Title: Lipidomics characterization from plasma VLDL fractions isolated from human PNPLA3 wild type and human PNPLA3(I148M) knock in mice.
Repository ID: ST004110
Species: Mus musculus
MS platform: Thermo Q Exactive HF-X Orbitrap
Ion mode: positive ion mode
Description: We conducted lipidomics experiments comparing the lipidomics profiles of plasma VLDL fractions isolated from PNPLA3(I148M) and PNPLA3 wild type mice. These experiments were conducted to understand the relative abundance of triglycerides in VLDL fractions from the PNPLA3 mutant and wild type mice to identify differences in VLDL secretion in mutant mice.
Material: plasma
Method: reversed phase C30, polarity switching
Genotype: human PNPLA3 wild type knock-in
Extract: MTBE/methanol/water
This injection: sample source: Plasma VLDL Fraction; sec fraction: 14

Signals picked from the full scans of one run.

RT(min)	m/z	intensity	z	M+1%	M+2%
1.04	425.2871	2.2e5	-	-	-
1.04	215.0792	1.4e5	-	-	-
1.06	255.1063	4.3e5	-	-	-
1.06	231.1197	3.8e5	-	-	-
1.06	201.0733	2.7e5	-	-	-
1.06	275.1462	2.5e5	-	-	-
1.06	296.1704	2.3e5	-	-	-
1.06	240.1805	2.2e5	-	-	-
1.06	215.0890	1.9e5	-	-	-
1.06	259.1152	1.6e5	-	-	-
1.06	270.1912	1.1e5	-	-	-
1.06	298.1861	9.4e4	-	-	-
1.07	213.1095	4.0e5	-	-	-
1.07	257.0995	2.9e5	-	-	-
1.07	201.1097	2.7e5	-	-	-
1.07	209.2012	2.5e5	-	-	-
1.07	290.2113	2.3e5	-	-	-
1.07	245.1353	1.8e5	-	-	-
1.07	252.1443	1.7e5	-	-	-
1.07	267.1200	1.3e5	-	-	-
1.07	251.1114	9.9e4	-	-	-
1.09	325.2485	2.2e5	-	-	-
1.09	347.2303	2.0e5	-	-	-
1.10	283.2244	1.5e5	-	-	-
1.10	271.1151	1.5e5	-	-	-
1.10	229.1046	1.5e5	-	-	-
1.10	241.1047	1.2e5	-	-	-
1.10	287.1465	1.1e5	-	-	-
1.10	225.1098	9.8e4	-	-	-
1.10	284.1490	9.7e4	-	-	-
1.12	285.1307	3.3e5	-	-	-
1.12	209.1008	2.9e5	-	-	-
1.12	255.1201	2.0e5	-	-	-
1.12	329.1568	1.6e5	-	-	-
1.12	222.1468	1.5e5	-	-	-
1.12	289.1622	1.2e5	-	-	-
1.12	253.1841	9.6e4	-	-	-
1.13	251.1252	2.0e5	-	-	-
1.13	326.2531	1.2e5	-	-	-
1.13	238.1651	1.1e5	-	-	-
